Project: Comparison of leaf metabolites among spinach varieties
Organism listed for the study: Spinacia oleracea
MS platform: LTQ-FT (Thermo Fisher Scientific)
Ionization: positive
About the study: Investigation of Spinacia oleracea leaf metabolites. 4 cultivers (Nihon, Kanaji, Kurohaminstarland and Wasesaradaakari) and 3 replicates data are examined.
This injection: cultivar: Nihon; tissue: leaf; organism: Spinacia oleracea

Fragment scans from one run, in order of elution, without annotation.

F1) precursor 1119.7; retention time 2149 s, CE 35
Mass | Abundance
:-: | :-:
1050.0 | 100
1104.3 | 76
666.4 | 57
1101.6 | 46
1040.6 | 31
1005.2 | 30
822.1 | 27
955.5 | 15
1100.6 | 14
1070.0 | 7

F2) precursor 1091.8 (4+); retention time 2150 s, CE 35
Mass | Abundance
:-: | :-:
1063.0 | 100
1068.7 | 72
926.3 | 61
1043.0 | 44
1064.2 | 42
924.5 | 42
1338.3 | 33
864.6 | 24
757.3 | 16
801.6 | 15
550.2 | 7
1073.6 | 6
1048.8 | 5

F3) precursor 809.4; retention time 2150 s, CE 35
Mass | Abundance
:-: | :-:
780.4 | 100
781.4 | 83
680.3 | 44
791.2 | 37
583.6 | 22
379.3 | 22
763.1 | 21
790.5 | 20
792.2 | 17
750.5 | 13
679.2 | 13
656.1 | 12
749.4 | 11
566.3 | 10

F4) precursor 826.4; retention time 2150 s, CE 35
Mass | Abundance
:-: | :-:
455.0 | 100
437.3 | 74
803.9 | 72
674.3 | 65
732.6 | 63
791.1 | 58
715.4 | 47
455.6 | 47
695.9 | 41
752.6 | 35
794.4 | 34
744.8 | 34
696.8 | 33
409.3 | 32

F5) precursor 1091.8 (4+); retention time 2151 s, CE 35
Mass | Abundance
:-: | :-:
978.3 | 100
1075.3 | 36
993.0 | 35
1059.5 | 28
616.4 | 21
589.0 | 21
944.4 | 21
507.0 | 19
634.7 | 15
1074.4 | 13
1063.7 | 9

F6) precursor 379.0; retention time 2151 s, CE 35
Mass | Abundance
:-: | :-:
310.9 | 100
310.0 | 30

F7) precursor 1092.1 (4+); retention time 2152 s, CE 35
Mass | Abundance
:-: | :-:
1074.6 | 100
1063.6 | 37
1064.5 | 32
1055.7 | 27
1034.3 | 18
975.7 | 11
767.6 | 11
1073.5 | 11

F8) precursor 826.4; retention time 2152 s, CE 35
Mass | Abundance
:-: | :-:
437.2 | 100
745.2 | 55
732.9 | 53
794.3 | 42
455.4 | 41
808.6 | 39
752.4 | 37
760.0 | 34
762.2 | 33
714.7 | 33
809.3 | 32
548.3 | 30
791.1 | 27
738.4 | 23

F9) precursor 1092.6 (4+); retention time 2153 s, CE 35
Mass | Abundance
:-: | :-:
1362.6 | 100
1221.1 | 65
1058.8 | 44
1154.4 | 44
1374.2 | 28
1411.7 | 23
650.4 | 18
865.1 | 16
1393.7 | 15
1423.3 | 15
1393.0 | 14
1059.8 | 14
996.2 | 14
1466.4 | 12

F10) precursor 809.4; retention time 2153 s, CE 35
Mass | Abundance
:-: | :-:
780.3 | 100
781.4 | 82
791.2 | 70
792.1 | 40
680.5 | 40
790.1 | 27
735.7 | 26
749.4 | 21
378.9 | 19
721.5 | 16
681.3 | 15
697.4 | 13
530.8 | 11
787.0 | 10

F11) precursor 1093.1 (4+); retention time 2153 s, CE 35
Mass | Abundance
:-: | :-:
1059.3 | 100
1221.8 | 70
1192.6 | 55
1363.3 | 49
1362.7 | 41
1314.1 | 40
1412.2 | 31
1144.0 | 21
1280.3 | 21
1105.6 | 20
1049.4 | 19
1357.1 | 17
1022.5 | 15
1335.5 | 13

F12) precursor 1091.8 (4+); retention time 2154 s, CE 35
Mass | Abundance
:-: | :-:
943.7 | 100
1336.0 | 43
1058.8 | 36
1048.3 | 27
837.5 | 22
1073.7 | 17
763.0 | 17
938.2 | 17
722.6 | 16
895.5 | 16
961.5 | 15
805.7 | 13
1074.7 | 7
814.5 | 5

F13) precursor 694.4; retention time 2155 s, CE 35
Mass | Abundance
:-: | :-:
659.4 | 100
497.4 | 52
663.4 | 51
514.9 | 45
658.5 | 38
353.3 | 36
533.7 | 36
675.5 | 29
613.6 | 27
676.9 | 26
443.6 | 25
547.5 | 25
352.2 | 22
297.3 | 21

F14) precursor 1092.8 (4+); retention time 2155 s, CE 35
Mass | Abundance
:-: | :-:
1059.2 | 100
1314.0 | 45
1362.9 | 43
1221.2 | 42
1393.6 | 41
1143.6 | 22
1406.1 | 18
1223.3 | 16
1074.7 | 16
1036.5 | 14
1714.9 | 13
1020.6 | 12
1055.4 | 11
1015.6 | 10

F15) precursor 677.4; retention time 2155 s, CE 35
Mass | Abundance
:-: | :-:
659.1 | 100
645.4 | 39
634.8 | 37
610.4 | 28
647.7 | 23
584.5 | 23
433.5 | 23
515.4 | 21
251.0 | 21
627.1 | 19
440.6 | 17
467.6 | 15
429.3 | 15
500.7 | 14

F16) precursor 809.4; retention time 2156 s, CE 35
Mass | Abundance
:-: | :-:
780.3 | 100
791.2 | 27
681.4 | 25
749.5 | 25
781.3 | 20
792.4 | 18
680.3 | 17
741.9 | 14
549.3 | 13
790.5 | 13
396.2 | 13
679.3 | 12
765.7 | 11
774.5 | 11

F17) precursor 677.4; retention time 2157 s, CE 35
Mass | Abundance
:-: | :-:
659.2 | 100
645.3 | 77
630.3 | 66
476.2 | 60
499.5 | 55
501.3 | 55
416.1 | 39
578.2 | 30
478.2 | 22
571.1 | 12

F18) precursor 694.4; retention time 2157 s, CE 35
Mass | Abundance
:-: | :-:
659.1 | 100
497.3 | 69
353.2 | 42
676.4 | 40
514.7 | 22
285.3 | 19
544.1 | 17
644.0 | 10
576.0 | 8
419.3 | 8
513.0 | 7
650.5 | 7
335.7 | 7
395.2 | 7

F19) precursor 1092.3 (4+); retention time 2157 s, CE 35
Mass | Abundance
:-: | :-:
1019.8 | 100
978.5 | 85
1033.7 | 68
1063.4 | 58
962.5 | 46
1362.9 | 39
913.2 | 32
1139.4 | 31
1064.8 | 23
979.6 | 23
751.2 | 14
320.5 | 11
626.1 | 10
613.5 | 8

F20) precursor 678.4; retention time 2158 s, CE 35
Mass | Abundance
:-: | :-:
646.0 | 100
423.0 | 78
632.4 | 67
577.6 | 53
630.2 | 51
642.1 | 49
477.3 | 42
372.5 | 42
416.4 | 40
318.7 | 37
589.1 | 35
516.1 | 27
600.1 | 26
500.2 | 25

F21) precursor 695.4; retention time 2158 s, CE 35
Mass | Abundance
:-: | :-:
516.0 | 100
660.1 | 81
498.2 | 65
354.3 | 37
227.5 | 36
677.4 | 30
480.2 | 27
431.1 | 27
583.5 | 21
479.1 | 21
497.5 | 16
262.2 | 16
359.3 | 14
659.3 | 13

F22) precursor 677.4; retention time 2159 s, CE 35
Mass | Abundance
:-: | :-:
658.9 | 100
660.0 | 62
476.2 | 50
650.7 | 45
609.1 | 29
611.3 | 24
645.2 | 21
608.4 | 21
653.0 | 16
496.3 | 13
465.4 | 11
484.5 | 11
553.3 | 9
516.9 | 6

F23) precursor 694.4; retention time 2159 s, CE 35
Mass | Abundance
:-: | :-:
497.2 | 100
514.6 | 63
353.3 | 44
659.2 | 38
676.1 | 33
677.0 | 26
334.4 | 13
223.4 | 11
662.0 | 10
245.3 | 7
476.4 | 6
660.9 | 5
651.1 | 3
553.0 | 2

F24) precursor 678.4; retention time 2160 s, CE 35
Mass | Abundance
:-: | :-:
659.8 | 100
660.7 | 77
576.2 | 45
464.2 | 41
573.4 | 32
353.2 | 25
485.2 | 24
554.5 | 22
661.3 | 20
341.5 | 18
632.3 | 17
572.0 | 16
508.2 | 14
334.2 | 13

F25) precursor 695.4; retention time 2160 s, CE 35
Mass | Abundance
:-: | :-:
497.2 | 100
679.2 | 89
660.4 | 87
515.9 | 83
677.0 | 66
651.4 | 59
659.4 | 54
229.1 | 53
681.4 | 39
483.3 | 37
597.7 | 27
593.4 | 21
417.6 | 20
677.8 | 19

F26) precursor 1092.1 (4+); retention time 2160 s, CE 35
Mass | Abundance
:-: | :-:
1059.1 | 100
1022.2 | 49
995.3 | 28
846.5 | 27
861.4 | 27
1064.2 | 24
1392.9 | 19
921.3 | 19
1000.4 | 13
1017.4 | 13
1997.6 | 12
805.1 | 11
981.8 | 10
504.3 | 6

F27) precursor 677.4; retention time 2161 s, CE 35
Mass | Abundance
:-: | :-:
506.6 | 100
659.1 | 90
339.7 | 69
633.6 | 62
560.1 | 44
586.9 | 43
627.4 | 36
383.3 | 33
367.2 | 32
552.5 | 25
505.6 | 25
641.6 | 23
645.1 | 22
456.1 | 17

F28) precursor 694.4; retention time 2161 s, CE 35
Mass | Abundance
:-: | :-:
659.1 | 100
353.2 | 79
514.1 | 76
676.7 | 57
335.2 | 43
515.5 | 22
647.3 | 20
604.3 | 18
519.1 | 16
497.4 | 15
662.1 | 14
635.2 | 11
282.4 | 10
504.7 | 10

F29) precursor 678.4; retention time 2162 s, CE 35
Mass | Abundance
:-: | :-:
660.3 | 100
228.5 | 79
347.3 | 60
219.1 | 57
537.5 | 42
486.6 | 40
498.3 | 36
291.6 | 25
320.8 | 25
598.1 | 23
535.5 | 22
642.3 | 22
663.5 | 20
661.7 | 17

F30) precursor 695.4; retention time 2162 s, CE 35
Mass | Abundance
:-: | :-:
477.9 | 100
677.0 | 98
597.8 | 65
677.6 | 54
231.3 | 50
277.9 | 46
516.0 | 41
635.3 | 38
682.4 | 36
417.2 | 35
634.2 | 33
663.5 | 32
354.4 | 30
659.0 | 28

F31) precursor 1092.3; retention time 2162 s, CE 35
Mass | Abundance
:-: | :-:
1069.6 | 100
725.9 | 50
1070.6 | 41
981.7 | 31
1059.5 | 25
849.7 | 16
920.4 | 14
1058.8 | 13

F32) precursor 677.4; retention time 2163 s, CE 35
Mass | Abundance
:-: | :-:
639.0 | 100
621.6 | 93
659.4 | 84
536.7 | 68
645.4 | 52
620.2 | 44
497.3 | 40
544.9 | 40
422.9 | 40
649.4 | 33
502.0 | 31
458.7 | 26
571.1 | 26
477.9 | 25

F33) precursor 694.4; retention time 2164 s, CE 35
Mass | Abundance
:-: | :-:
676.2 | 100
497.2 | 46
559.0 | 37
658.7 | 36
353.0 | 36
574.2 | 21
425.7 | 18
663.1 | 17
652.8 | 14
677.0 | 13
321.1 | 11
659.4 | 11
423.5 | 11
597.9 | 9

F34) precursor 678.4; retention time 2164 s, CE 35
Mass | Abundance
:-: | :-:
653.3 | 100
660.2 | 78
520.4 | 76
661.3 | 66
620.8 | 62
499.8 | 60
646.1 | 44
327.4 | 41
606.1 | 31
594.2 | 29
566.0 | 29
371.1 | 26
453.4 | 23
633.5 | 20

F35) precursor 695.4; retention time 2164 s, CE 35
Mass | Abundance
:-: | :-:
358.4 | 100
678.3 | 86
439.5 | 83
367.1 | 69
393.3 | 68
649.0 | 57
471.3 | 56
597.6 | 46
415.2 | 41
536.3 | 38
660.1 | 37
651.1 | 31
349.3 | 26
379.1 | 24

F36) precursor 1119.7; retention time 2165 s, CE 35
Mass | Abundance
:-: | :-:
1087.0 | 100
455.1 | 85
1029.7 | 72
572.4 | 70
699.6 | 45
923.5 | 32
382.6 | 23
809.7 | 23

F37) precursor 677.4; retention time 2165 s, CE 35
Mass | Abundance
:-: | :-:
645.3 | 100
585.1 | 92
649.4 | 84
407.5 | 75
659.6 | 72
658.9 | 52
631.2 | 46
465.1 | 40
435.1 | 38
573.9 | 38
621.4 | 36
441.7 | 35
456.3 | 28
542.9 | 27

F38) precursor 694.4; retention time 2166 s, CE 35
Mass | Abundance
:-: | :-:
602.3 | 100
676.2 | 81
630.4 | 66
628.4 | 54
321.1 | 50
627.5 | 39
553.1 | 35
373.0 | 34
502.4 | 33
576.8 | 24
478.6 | 24
417.2 | 17
335.3 | 16
309.8 | 14

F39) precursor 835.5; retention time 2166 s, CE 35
Mass | Abundance
:-: | :-:
803.1 | 100
752.7 | 88
794.3 | 84
696.1 | 38
753.5 | 36
682.2 | 30
548.3 | 28
739.0 | 22
697.0 | 20
706.8 | 15
687.4 | 12
811.4 | 11
701.6 | 9
808.5 | 9

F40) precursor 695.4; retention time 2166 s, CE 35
Mass | Abundance
:-: | :-:
597.6 | 100
677.4 | 66
377.3 | 60
498.5 | 46
663.2 | 36
308.3 | 32
567.4 | 29
314.0 | 29
534.1 | 26
404.7 | 25
608.9 | 24
532.2 | 21
473.1 | 18
359.2 | 16

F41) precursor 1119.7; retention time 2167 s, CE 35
Mass | Abundance
:-: | :-:
1097.6 | 100
1101.1 | 58
973.4 | 29
1083.7 | 21
758.3 | 13
882.5 | 13
957.6 | 13

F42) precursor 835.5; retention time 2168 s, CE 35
Mass | Abundance
:-: | :-:
803.0 | 100
752.9 | 77
817.8 | 48
794.3 | 43
696.4 | 32
795.0 | 27
754.0 | 20
687.5 | 10
730.5 | 10
628.3 | 9
673.1 | 9
744.1 | 9
732.6 | 8
738.6 | 8

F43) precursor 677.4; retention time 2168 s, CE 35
Mass | Abundance
:-: | :-:
605.7 | 100
361.0 | 81
617.4 | 75
658.8 | 74
505.2 | 71
621.3 | 67
291.1 | 66
394.2 | 52
378.1 | 49
543.5 | 47
459.5 | 42
664.2 | 42
571.5 | 39
464.9 | 39

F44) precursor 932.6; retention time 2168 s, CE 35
Mass | Abundance
:-: | :-:
622.1 | 100
707.2 | 71
613.4 | 67
886.3 | 66
881.1 | 52
583.4 | 49
823.1 | 47
719.1 | 46
626.3 | 44
491.5 | 44
770.5 | 34
312.8 | 30
887.9 | 29
753.6 | 27

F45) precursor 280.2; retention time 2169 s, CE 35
Mass | Abundance
:-: | :-:
249.2 | 100
118.3 | 56
248.6 | 16
244.1 | 12
264.9 | 4
194.2 | 3
262.1 | 3
201.9 | 2
235.9 | 2
238.0 | 2
173.1 | 2
222.0 | 2

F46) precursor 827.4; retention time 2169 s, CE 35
Mass | Abundance
:-: | :-:
752.8 | 100
548.5 | 93
553.5 | 60
697.9 | 39
795.0 | 36
810.5 | 36
744.8 | 33
554.7 | 29
735.7 | 23
809.5 | 22
805.4 | 21
602.0 | 20
572.4 | 20
808.3 | 16

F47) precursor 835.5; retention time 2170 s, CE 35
Mass | Abundance
:-: | :-:
802.9 | 100
794.2 | 87
752.8 | 70
696.1 | 38
696.8 | 28
682.0 | 23
739.3 | 21
817.6 | 20
761.5 | 19
753.8 | 18
683.0 | 17
810.7 | 13
554.1 | 13
473.3 | 12

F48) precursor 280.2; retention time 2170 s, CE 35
Mass | Abundance
:-: | :-:
249.0 | 100
118.2 | 20
244.2 | 4

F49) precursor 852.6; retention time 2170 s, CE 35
Mass | Abundance
:-: | :-:
836.6 | 100
492.8 | 74
548.9 | 56
729.4 | 53
843.9 | 37
777.6 | 33
796.3 | 25
596.1 | 20
800.5 | 19
716.7 | 14
573.2 | 13
284.2 | 12
604.3 | 12
759.7 | 12

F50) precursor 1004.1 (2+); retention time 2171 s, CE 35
Mass | Abundance
:-: | :-:
856.1 | 100
694.5 | 79
903.3 | 52
1048.7 | 50
693.8 | 46
609.4 | 41
711.4 | 40
1760.3 | 36
1206.0 | 32
896.3 | 28
583.6 | 22
841.2 | 19
874.1 | 18
658.5 | 13

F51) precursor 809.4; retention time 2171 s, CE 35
Mass | Abundance
:-: | :-:
780.3 | 100
781.4 | 74
791.3 | 54
749.2 | 36
680.6 | 22
379.4 | 22
735.4 | 19
792.4 | 19
628.4 | 16
583.5 | 15
664.6 | 14
727.2 | 13
681.4 | 12
483.0 | 12

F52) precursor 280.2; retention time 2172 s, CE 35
Mass | Abundance
:-: | :-:
249.0 | 100
118.2 | 16
244.1 | 2

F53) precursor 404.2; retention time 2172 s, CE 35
Mass | Abundance
:-: | :-:
387.2 | 100
386.5 | 28
369.1 | 3
344.0 | 3
337.3 | 3
281.3 | 2

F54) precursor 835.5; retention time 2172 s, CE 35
Mass | Abundance
:-: | :-:
803.0 | 100
752.7 | 62
794.2 | 42
817.3 | 37
696.1 | 36
818.1 | 32
795.2 | 22
548.6 | 21
739.4 | 20
811.4 | 16
682.9 | 15
813.5 | 12
821.1 | 12
743.9 | 10

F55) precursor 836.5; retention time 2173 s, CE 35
Mass | Abundance
:-: | :-:
753.8 | 100
697.3 | 75
695.8 | 50
813.1 | 42
538.7 | 28
803.0 | 27
792.8 | 25
818.6 | 24
558.6 | 22
575.5 | 21
563.5 | 21
804.2 | 20
537.8 | 17
826.9 | 15

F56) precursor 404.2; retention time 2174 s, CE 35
Mass | Abundance
:-: | :-:
387.1 | 100
386.4 | 19
369.3 | 2

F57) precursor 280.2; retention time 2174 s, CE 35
Mass | Abundance
:-: | :-:
249.0 | 100
118.3 | 11

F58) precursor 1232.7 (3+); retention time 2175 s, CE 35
Mass | Abundance
:-: | :-:
1366.6 | 100
1638.4 | 70
1489.5 | 63
1490.3 | 54
1212.3 | 52
1416.3 | 50
1003.8 | 39
1790.6 | 38
1078.1 | 38
1630.0 | 35
954.8 | 20
1542.3 | 18
831.5 | 18
964.2 | 17

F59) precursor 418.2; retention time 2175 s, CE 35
Mass | Abundance
:-: | :-:
387.2 | 100
386.6 | 10
281.1 | 8
369.2 | 5
267.0 | 5
263.0 | 3

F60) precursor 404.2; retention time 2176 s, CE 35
Mass | Abundance
:-: | :-:
387.0 | 100
386.4 | 14

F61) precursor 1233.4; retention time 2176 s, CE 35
Mass | Abundance
:-: | :-:
1092.8 | 100
700.1 | 34
1077.8 | 26
1212.6 | 25
1086.9 | 22
1211.9 | 22
965.2 | 20
1142.1 | 15
1021.2 | 14
586.8 | 13
865.1 | 12
700.9 | 11
1183.2 | 10
1211.2 | 10

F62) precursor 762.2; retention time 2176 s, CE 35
Mass | Abundance
:-: | :-:
375.9 | 100
308.0 | 69
743.3 | 18
715.2 | 10
744.4 | 8
716.7 | 7
589.3 | 7
725.5 | 6
676.6 | 6
745.3 | 6
658.8 | 6
513.3 | 5
648.5 | 5
227.5 | 5

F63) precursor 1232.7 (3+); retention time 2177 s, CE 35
Mass | Abundance
:-: | :-:
1366.4 | 100
1489.8 | 77
1211.5 | 48
1638.4 | 45
865.5 | 37
1212.3 | 36
1416.1 | 36
1113.4 | 35
947.7 | 31
1092.3 | 29
1273.6 | 25
1176.5 | 24
1127.0 | 23
1629.4 | 22

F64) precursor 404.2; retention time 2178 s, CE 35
Mass | Abundance
:-: | :-:
386.9 | 100

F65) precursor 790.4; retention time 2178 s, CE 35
Mass | Abundance
:-: | :-:
524.3 | 100
745.1 | 99
708.9 | 83
690.6 | 71
288.2 | 64
502.4 | 63
455.9 | 59
667.3 | 57
448.1 | 44
628.5 | 39
608.4 | 37
614.5 | 34
656.5 | 33
436.3 | 28

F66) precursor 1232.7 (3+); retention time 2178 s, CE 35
Mass | Abundance
:-: | :-:
1366.6 | 100
1415.8 | 56
1629.3 | 48
1489.7 | 29
865.3 | 25
1211.8 | 23
1092.5 | 23
1212.5 | 20
1086.6 | 19
1005.2 | 18
1141.6 | 18
544.2 | 15
1638.4 | 14
1367.4 | 14

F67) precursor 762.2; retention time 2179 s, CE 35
Mass | Abundance
:-: | :-:
376.0 | 100
308.0 | 73
715.2 | 21
716.4 | 15
725.4 | 13
547.2 | 13
638.9 | 11
441.1 | 10
240.3 | 7
244.2 | 7
501.3 | 6
498.5 | 5
363.8 | 5
425.7 | 4

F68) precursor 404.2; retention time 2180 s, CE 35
Mass | Abundance
:-: | :-:
387.1 | 100
369.1 | 2

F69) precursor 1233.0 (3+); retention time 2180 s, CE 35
Mass | Abundance
:-: | :-:
1366.7 | 100
1092.6 | 76
1416.2 | 70
1638.3 | 59
1489.9 | 59
1086.5 | 57
1211.8 | 48
1366.0 | 33
699.9 | 32
1571.1 | 32
1639.0 | 30
1481.3 | 29
1193.5 | 29
1335.6 | 24

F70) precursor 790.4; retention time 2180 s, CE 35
Mass | Abundance
:-: | :-:
707.6 | 100
773.3 | 100
606.9 | 66
716.2 | 61
718.8 | 49
650.0 | 46
772.4 | 44
438.5 | 29
590.7 | 28
565.6 | 20
447.2 | 16
466.3 | 15
480.5 | 13
589.2 | 12

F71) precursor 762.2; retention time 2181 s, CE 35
Mass | Abundance
:-: | :-:
376.0 | 100
308.0 | 63
504.4 | 24
715.2 | 21
305.1 | 10
713.0 | 10
585.5 | 6
743.5 | 5
530.4 | 5
659.0 | 5
482.1 | 4
703.6 | 4
441.2 | 4
583.0 | 4

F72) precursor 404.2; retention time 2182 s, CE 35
Mass | Abundance
:-: | :-:
387.2 | 100
386.5 | 19
369.0 | 3

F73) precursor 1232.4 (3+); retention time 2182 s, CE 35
Mass | Abundance
:-: | :-:
1366.5 | 100
1490.1 | 70
1489.2 | 36
1367.3 | 35
1174.2 | 35
1086.8 | 30
1638.4 | 23
1126.3 | 23
1416.0 | 21
830.8 | 21
1629.8 | 20
1631.3 | 14
945.4 | 12
1212.0 | 10

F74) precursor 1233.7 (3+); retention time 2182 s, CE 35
Mass | Abundance
:-: | :-:
1490.3 | 100
1367.3 | 77
1489.6 | 60
1366.5 | 59
1092.9 | 46
1416.3 | 37
1638.9 | 33
1417.1 | 26
1212.4 | 21
1141.8 | 14
964.1 | 12
1491.1 | 11
1211.4 | 11
865.2 | 10

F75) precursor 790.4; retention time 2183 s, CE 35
Mass | Abundance
:-: | :-:
554.0 | 100
632.5 | 70
649.3 | 65
512.3 | 51
772.3 | 47
718.8 | 43
775.2 | 34
480.3 | 31
251.0 | 30
502.3 | 27
627.9 | 26
523.5 | 26
456.2 | 21
686.3 | 17

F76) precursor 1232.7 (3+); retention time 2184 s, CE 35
Mass | Abundance
:-: | :-:
1366.3 | 100
1416.1 | 86
1638.1 | 46
1077.0 | 30
1490.2 | 26
1053.2 | 21
849.2 | 18
690.1 | 17
1594.2 | 16
944.7 | 15
830.0 | 10
1629.5 | 10
1004.6 | 8
1047.0 | 6

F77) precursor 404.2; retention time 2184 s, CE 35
Mass | Abundance
:-: | :-:
387.0 | 100
369.3 | 4
382.8 | 3

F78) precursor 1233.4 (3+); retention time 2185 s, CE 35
Mass | Abundance
:-: | :-:
1366.9 | 100
1490.1 | 70
1092.6 | 30
1416.5 | 26
1489.3 | 17
1638.8 | 16
1211.7 | 15
718.1 | 12
1212.4 | 9
699.9 | 9
964.4 | 9
1629.3 | 9
1415.6 | 8
1127.5 | 8

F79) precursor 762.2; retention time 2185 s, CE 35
Mass | Abundance
:-: | :-:
375.9 | 100
308.1 | 67
716.2 | 29
738.1 | 17
744.4 | 16
752.9 | 12
280.0 | 12
470.3 | 11
598.2 | 10
504.2 | 10
715.2 | 9
654.0 | 9
459.6 | 7
620.3 | 7

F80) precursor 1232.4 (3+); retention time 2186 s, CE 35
Mass | Abundance
:-: | :-:
1489.2 | 100
1366.9 | 86
1366.2 | 56
1490.3 | 41
1086.5 | 39
1629.3 | 34
1126.9 | 28
1212.4 | 26
1024.2 | 23
1211.6 | 23
1097.5 | 21
1416.3 | 17
1183.7 | 16
1542.7 | 15

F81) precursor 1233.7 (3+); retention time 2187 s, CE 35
Mass | Abundance
:-: | :-:
1490.0 | 100
1367.2 | 62
1092.7 | 41
1366.4 | 38
1490.9 | 36
1212.4 | 33
1638.6 | 31
1416.8 | 31
1416.1 | 26
1127.5 | 15
1087.1 | 14
965.2 | 13
964.3 | 11
1093.4 | 10

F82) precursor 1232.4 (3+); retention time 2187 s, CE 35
Mass | Abundance
:-: | :-:
1629.0 | 100
1489.3 | 83
1594.5 | 66
1415.5 | 56
1366.2 | 29
1211.9 | 27
1424.8 | 20
700.5 | 19
829.1 | 13
847.3 | 12
964.1 | 7
582.5 | 7

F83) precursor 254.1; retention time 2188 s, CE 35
Mass | Abundance
:-: | :-:
151.2 | 100
152.2 | 37
226.2 | 15
239.2 | 11
129.2 | 6
197.2 | 6
186.1 | 6
238.1 | 6
240.3 | 6
198.1 | 5
225.3 | 5
130.3 | 4
168.1 | 4
167.2 | 3

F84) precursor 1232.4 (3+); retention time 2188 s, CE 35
Mass | Abundance
:-: | :-:
1366.4 | 100
1637.9 | 99
1416.8 | 60
1092.3 | 55
1367.3 | 49
1489.4 | 46
1086.7 | 37
1077.4 | 37
1212.2 | 34
796.5 | 30
1638.9 | 29
1629.4 | 28
718.4 | 23
526.3 | 21

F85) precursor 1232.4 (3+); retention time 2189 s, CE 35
Mass | Abundance
:-: | :-:
1365.9 | 100
1638.1 | 92

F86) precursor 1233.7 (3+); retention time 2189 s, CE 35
Mass | Abundance
:-: | :-:
1490.4 | 100
1367.2 | 45
1092.9 | 44
1416.9 | 38
1212.1 | 20
1489.5 | 18
1366.6 | 18
1638.9 | 18
1086.9 | 17
1416.0 | 16
964.6 | 13
1367.9 | 12
865.1 | 11
1213.0 | 10

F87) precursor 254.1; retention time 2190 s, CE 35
Mass | Abundance
:-: | :-:
151.1 | 100
152.2 | 38
129.2 | 14
238.5 | 8
239.3 | 8
225.2 | 6
198.3 | 5
130.2 | 5
226.3 | 4
167.2 | 3
237.7 | 3
197.2 | 3
185.4 | 3
240.2 | 2

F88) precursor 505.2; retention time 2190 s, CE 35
Mass | Abundance
:-: | :-:
329.2 | 100
253.1 | 82
416.3 | 15
445.1 | 15
470.2 | 14
446.0 | 14
418.4 | 12
342.5 | 8
488.4 | 7
351.5 | 5
216.3 | 5
392.1 | 4
379.1 | 4
359.6 | 3

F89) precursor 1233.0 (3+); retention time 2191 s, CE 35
Mass | Abundance
:-: | :-:
1489.7 | 100
1366.5 | 90
1416.2 | 70
699.9 | 44
1086.5 | 42
1638.4 | 27
1092.8 | 22
1367.6 | 19
1212.3 | 17
1211.5 | 17
655.0 | 12
1490.7 | 11
1639.1 | 11
847.2 | 10

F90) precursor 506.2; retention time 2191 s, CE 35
Mass | Abundance
:-: | :-:
263.1 | 100
307.2 | 14
263.8 | 13
254.2 | 13
253.2 | 13
330.2 | 7
182.3 | 6
348.9 | 5
328.9 | 5
376.5 | 4
447.3 | 4
283.0 | 4
381.2 | 3
464.1 | 3

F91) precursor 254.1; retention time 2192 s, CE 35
Mass | Abundance
:-: | :-:
151.1 | 100
152.1 | 47
238.1 | 11
129.3 | 11
225.2 | 9
239.2 | 8
130.2 | 4
180.2 | 4
104.2 | 3
198.2 | 3
226.3 | 3
251.2 | 3
185.2 | 2
156.5 | 2
